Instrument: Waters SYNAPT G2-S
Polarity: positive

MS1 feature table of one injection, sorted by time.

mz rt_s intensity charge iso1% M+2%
122.059 91 1.1e3 - - -
140.081 91 1.1e3 - - -
137.986 91 8.0e2 - - -
365.042 94 2.7e3 - - -
121.064 94 2.7e3 - - -
240.084 94 2.3e3 - - -
112.075 94 2.3e3 - - -
255.094 94 1.3e3 - - -
251.134 94 1.2e3 - - -
113.963 94 9.0e2 - - -
169.059 99 2.8e3 - - -
159.064 99 1.9e3 - - -
289.087 99 1.8e3 - - -
150.090 102 2.4e3 - - -
226.068 102 2.2e3 - - -
155.053 102 1.6e3 - - -
230.078 107 2.8e3 - - -
226.117 107 2.3e3 - - -
283.136 107 2.1e3 - - -
213.073 111 3.1e3 - - -
152.031 111 3.0e3 - - -
124.075 111 2.6e3 - - -
279.091 111 2.5e3 - - -
222.073 111 2.2e3 - - -
197.091 111 2.2e3 - - -
229.065 111 1.7e3 - - -
236.054 111 1.4e3 - - -
274.090 116 2.6e3 - - -
201.073 116 2.1e3 - - -
357.171 116 2.0e3 - - -
169.132 116 1.8e3 - - -
155.069 119 3.0e3 - - -
237.036 119 2.6e3 - - -
127.051 119 2.5e3 - - -
215.138 119 2.2e3 - - -
224.090 123 3.2e3 - - -
117.070 123 3.1e3 - - -
110.060 123 3.0e3 - - -
194.079 123 2.7e3 - - -
257.097 123 2.4e3 - - -
178.085 123 1.9e3 - - -
341.119 123 1.6e3 - - -
236.090 128 3.1e3 - - -
156.101 128 3.1e3 - - -
227.137 128 2.5e3 - - -
292.077 128 1.6e3 - - -
379.096 132 2.8e3 - - -
189.089 132 2.5e3 - - -
167.105 132 2.3e3 - - -
131.085 132 2.3e3 - - -
175.110 132 2.0e3 - - -
225.072 136 3.1e3 - - -
161.059 136 2.0e3 - - -
437.137 136 1.5e3 - - -
290.103 140 2.8e3 - - -
443.147 145 2.4e3 - - -
353.154 145 2.2e3 - - -
199.094 145 2.0e3 - - -
421.109 145 1.9e3 - - -
269.096 145 9.7e2 - - -
401.174 145 8.6e2 - - -
139.074 148 3.0e3 - - -
209.078 148 2.8e3 - - -
137.095 148 2.7e3 - - -
219.099 148 2.7e3 - - -
351.138 148 1.5e3 - - -
237.147 148 9.4e2 - - -
253.103 152 2.5e3 - - -
311.180 152 2.3e3 - - -
189.126 152 1.8e3 - - -
371.128 157 3.1e3 - - -
159.116 157 2.9e3 - - -
293.134 157 2.4e3 - - -
177.090 157 2.1e3 - - -
141.067 157 1.8e3 - - -
221.115 157 1.4e3 - - -
187.146 157 1.0e3 - - -
171.115 157 8.6e2 - - -
149.095 160 3.2e3 - - -
453.168 160 2.2e3 - - -
331.132 160 1.8e3 - - -
273.128 160 1.7e3 - - -
109.100 160 1.7e3 - - -
487.208 160 1.5e3 - - -
277.140 160 1.2e3 - - -
290.138 160 1.1e3 - - -
233.151 160 1.1e3 - - -
211.093 165 2.6e3 - - -
317.151 165 2.4e3 - - -
205.083 165 1.8e3 - - -
195.099 165 1.6e3 - - -
201.162 165 1.3e3 - - -
148.075 169 2.5e3 - - -
161.131 169 1.6e3 - - -
317.118 174 2.3e3 - - -
297.128 174 2.0e3 - - -
163.110 174 1.5e3 - - -
295.149 177 2.9e3 - - -
421.142 177 2.9e3 - - -
325.159 177 2.1e3 - - -
445.163 177 1.5e3 - - -
399.100 177 9.2e2 - - -
235.094 181 3.0e3 - - -
281.134 181 2.8e3 - - -
163.074 181 2.7e3 - - -
251.161 181 2.4e3 - - -
471.179 181 1.1e3 - - -
194.116 181 1.0e3 - - -
227.124 186 2.7e3 - - -
323.144 186 2.2e3 - - -
405.111 186 1.9e3 - - -
295.113 186 1.6e3 - - -
203.178 186 1.5e3 - - -
339.175 186 1.5e3 - - -
307.149 186 1.4e3 - - -
264.119 186 1.3e3 - - -
237.108 186 1.2e3 - - -
451.154 186 1.0e3 - - -
343.133 186 9.9e2 - - -
199.146 186 9.7e2 - - -
337.163 186 8.6e2 - - -
414.265 186 7.8e2 - - -
211.130 189 2.2e3 - - -
253.140 189 2.1e3 - - -
217.121 189 1.5e3 - - -
302.140 189 1.3e3 - - -
339.138 189 1.2e3 - - -
224.028 189 1.2e3 - - -
218.010 189 8.0e2 - - -
323.180 189 7.9e2 - - -
171.148 189 6.8e2 - - -
123.080 194 2.5e3 - - -
370.126 194 1.5e3 - - -
411.161 194 1.4e3 - - -
289.103 194 9.7e2 - - -
421.105 194 8.1e2 - - -
348.145 194 6.7e2 - - -
122.027 194 5.2e2 - - -
187.110 197 3.2e3 - - -
252.122 197 2.1e3 - - -
409.143 197 2.0e3 - - -
337.157 197 1.9e3 - - -
140.067 197 1.8e3 - - -
219.136 197 1.3e3 - - -
424.162 197 1.2e3 - - -
243.119 197 1.1e3 - - -
136.930 197 9.6e2 - - -
215.141 197 7.3e2 - - -
319.150 197 5.2e2 - - -
173.131 202 3.0e3 - - -
293.134 202 3.0e3 - - -
146.059 202 2.5e3 - - -
279.118 202 1.8e3 - - -
273.164 202 1.4e3 - - -
129.069 202 1.1e3 - - -
374.250 202 9.1e2 - - -
245.076 202 8.9e2 - - -
261.109 202 8.8e2 - - -
247.092 206 3.0e3 - - -
231.098 206 2.5e3 - - -
259.094 206 1.7e3 - - -
201.955 206 1.5e3 - - -
275.124 206 1.3e3 - - -
471.185 206 1.3e3 - - -
361.122 206 1.3e3 - - -
221.152 206 1.2e3 - - -
229.139 206 1.2e3 - - -
219.173 206 1.1e3 - - -
232.995 206 1.0e3 - - -
123.116 206 9.5e2 - - -
443.120 206 7.5e2 - - -
124.085 206 4.7e2 - - -
269.134 209 3.1e3 - - -
203.069 209 2.8e3 - - -
239.124 209 2.8e3 - - -
843.366 209 2.1e3 - - -
151.038 209 1.8e3 - - -
467.147 209 1.3e3 - - -
279.155 209 1.0e3 - - -
314.137 209 9.0e2 - - -
195.136 209 7.7e2 - - -
209.938 209 6.5e2 - - -
330.134 214 3.2e3 - - -
698.302 214 2.3e3 - - -
305.133 214 2.0e3 - - -
698.500 214 1.4e3 - - -
125.095 214 1.4e3 - - -
225.041 214 1.1e3 - - -
309.165 217 3.0e3 - - -
327.166 217 1.3e3 - - -
321.165 217 9.0e2 - - -
181.071 217 6.7e2 - - -
336.176 222 1.8e3 - - -
341.153 222 1.5e3 - - -
168.100 222 1.1e3 - - -
445.139 222 6.2e2 - - -
395.199 222 4.7e2 - - -
137.095 226 2.5e3 - - -
255.118 226 2.0e3 - - -
365.115 226 1.1e3 - - -
385.181 226 9.2e2 - - -
142.965 226 6.1e2 - - -
161.095 230 3.0e3 - - -
153.054 230 2.7e3 - - -
401.138 230 2.0e3 - - -
221.115 230 1.6e3 - - -
223.131 230 1.3e3 - - -
303.127 230 1.3e3 - - -
173.077 230 1.3e3 - - -
235.092 230 6.7e2 - - -
167.105 234 3.1e3 - - -
271.148 234 2.7e3 - - -
405.110 234 2.5e3 - - -
183.099 234 2.3e3 - - -
229.079 234 2.3e3 - - -
263.087 234 2.1e3 - - -
413.210 234 1.6e3 - - -
210.111 234 8.1e2 - - -
147.043 234 5.5e2 - - -
181.102 234 5.4e2 - - -
156.041 234 3.6e2 - - -
485.196 234 3.4e2 - - -
443.149 237 2.7e3 - - -
391.130 237 2.7e3 - - -
185.114 237 2.4e3 - - -
421.107 237 1.4e3 - - -
141.957 237 1.1e3 - - -
273.106 237 7.2e2 - - -
167.916 237 5.9e2 - - -
319.149 237 5.8e2 - - -
209.152 242 3.2e3 - - -
165.126 242 6.5e2 - - -
423.122 246 2.3e3 - - -
153.090 246 1.6e3 - - -
356.128 246 4.3e2 - - -
245.114 250 1.4e3 - - -
112.955 250 9.0e2 - - -
209.926 250 5.1e2 - - -
245.891 250 5.0e2 - - -
325.052 250 5.0e2 - - -
523.248 254 2.6e3 1 34 -
431.128 254 2.4e3 - - -
261.111 254 2.1e3 - - -
151.074 254 1.6e3 - - -
182.056 254 1.2e3 - - -
473.226 254 1.1e3 - - -
427.191 254 7.9e2 - - -
204.086 254 6.4e2 - - -
457.199 259 2.4e3 - - -
372.144 259 1.6e3 - - -
455.184 259 1.3e3 - - -
309.176 259 8.6e2 - - -
318.224 259 7.8e2 - - -
294.167 259 6.3e2 - - -
563.240 259 5.3e2 - - -
221.113 262 3.1e3 - - -
288.124 262 2.6e3 - - -
167.106 262 2.0e3 - - -
124.955 262 3.9e2 - - -
221.076 266 3.2e3 - - -
479.183 266 3.1e3 - - -
280.085 266 2.9e3 - - -
413.137 266 2.5e3 - - -
265.119 266 2.5e3 - - -
370.078 266 2.3e3 - - -
245.152 266 1.3e3 - - -
131.085 270 3.1e3 - - -
169.057 270 2.9e3 - - -
132.080 270 2.8e3 - - -
183.115 270 2.8e3 - - -
128.061 270 2.6e3 - - -
213.126 270 2.5e3 - - -
187.110 270 2.4e3 - - -
189.126 270 2.2e3 - - -
237.146 270 2.0e3 - - -
157.100 270 1.9e3 - - -
109.100 270 1.9e3 - - -
159.079 270 1.8e3 - - -
175.110 270 1.8e3 - - -
155.084 270 1.5e3 - - -
161.095 270 1.5e3 - - -
171.116 270 1.4e3 - - -
185.131 270 1.4e3 - - -
281.135 270 1.3e3 - - -
217.120 270 1.3e3 - - -
169.100 270 1.2e3 - - -
187.074 270 1.0e3 - - -
115.038 270 9.5e2 - - -
232.995 270 8.5e2 - - -
123.116 270 7.8e2 - - -
301.159 274 2.5e3 - - -
415.142 274 8.5e2 - - -
125.059 274 6.1e2 - - -
263.161 274 3.8e2 - - -
137.059 279 3.2e3 - - -
387.159 279 1.8e3 - - -
233.151 279 1.4e3 - - -
211.131 279 9.6e2 - - -
235.131 282 2.2e3 - - -
285.183 282 2.1e3 - - -
227.124 282 1.9e3 - - -
545.178 282 1.5e3 - - -
191.939 282 6.0e2 - - -
453.163 282 4.0e2 - - -
223.130 287 2.9e3 - - -
445.144 287 2.7e3 - - -
205.120 287 2.7e3 - - -
209.152 287 2.2e3 - - -
147.079 287 2.1e3 - - -
171.079 287 2.0e3 - - -
181.120 287 1.8e3 - - -
432.121 287 1.5e3 - - -
129.068 287 1.4e3 - - -
402.088 287 1.4e3 - - -
171.115 287 1.2e3 - - -
108.080 287 9.2e2 - - -
453.098 287 8.6e2 - - -
381.111 287 8.4e2 - - -
488.243 287 7.1e2 - - -
110.975 287 7.1e2 - - -
339.174 287 6.0e2 - - -
113.939 287 4.6e2 - - -
412.186 291 3.0e3 - - -
223.168 291 1.9e3 - - -
281.170 291 1.6e3 - - -
306.095 291 7.9e2 - - -
185.069 291 7.8e2 - - -
245.892 291 6.5e2 - - -
545.277 291 5.6e2 - - -
215.141 291 3.9e2 - - -
479.112 294 2.1e3 1 29 -
163.074 294 1.5e3 - - -
126.971 294 1.3e3 - - -
159.955 294 1.0e3 - - -
356.239 294 9.6e2 - - -
377.192 294 6.9e2 - - -
102.012 294 3.9e2 - - -
113.963 299 2.5e3 - - -
379.095 299 2.1e3 - - -
307.113 299 2.0e3 - - -
486.228 299 1.5e3 - - -
303.192 299 9.7e2 - - -
116.950 299 3.2e2 - - -
135.079 302 1.9e3 - - -
130.966 302 9.0e2 - - -
158.960 302 8.8e2 - - -
354.222 302 8.4e2 - - -
120.080 302 8.1e2 - - -
209.937 302 8.1e2 - - -
192.947 302 6.7e2 - - -
236.166 302 3.0e2 - - -
233.075 307 3.2e3 - - -
452.187 307 2.6e3 - - -
247.130 307 2.4e3 - - -
149.095 307 2.2e3 - - -
251.162 307 1.5e3 - - -
301.072 307 1.0e3 - - -
471.178 307 8.5e2 - - -
303.119 307 6.4e2 - - -
327.164 307 6.2e2 - - -
181.931 307 4.9e2 - - -
152.985 307 4.4e2 - - -
282.219 307 4.0e2 - - -
385.143 310 2.6e3 1 21 -
170.059 310 2.0e3 - - -
153.018 310 1.9e3 - - -
181.084 310 1.8e3 - - -
115.964 310 8.9e2 - - -
437.211 310 8.1e2 - - -
142.966 310 7.6e2 - - -
410.182 310 5.8e2 - - -
269.908 310 4.1e2 - - -
116.974 310 3.4e2 - - -
135.991 310 2.6e2 - - -
190.932 315 2.0e3 - - -
532.025 315 1.7e3 - - -
345.175 315 1.2e3 - - -
117.934 315 1.0e3 - - -
196.910 315 5.1e2 - - -
214.916 315 5.0e2 - - -
179.916 315 4.7e2 - - -
187.125 315 3.5e2 - - -
103.955 315 3.0e2 - - -
196.974 315 2.8e2 - - -
268.908 319 1.6e3 - - -
125.985 319 1.3e3 - - -
236.937 319 1.1e3 - - -
208.942 319 7.8e2 - - -
250.898 319 4.9e2 - - -
184.883 319 4.0e2 - - -
124.086 319 2.4e2 - - -
429.169 322 3.1e3 - - -
191.141 322 2.6e3 - - -
383.128 322 1.8e3 - - -
151.921 322 1.1e3 - - -
223.905 322 7.0e2 - - -
209.926 322 6.5e2 - - -
156.041 322 4.1e2 - - -
213.920 322 3.7e2 - - -
399.158 327 1.3e3 - - -
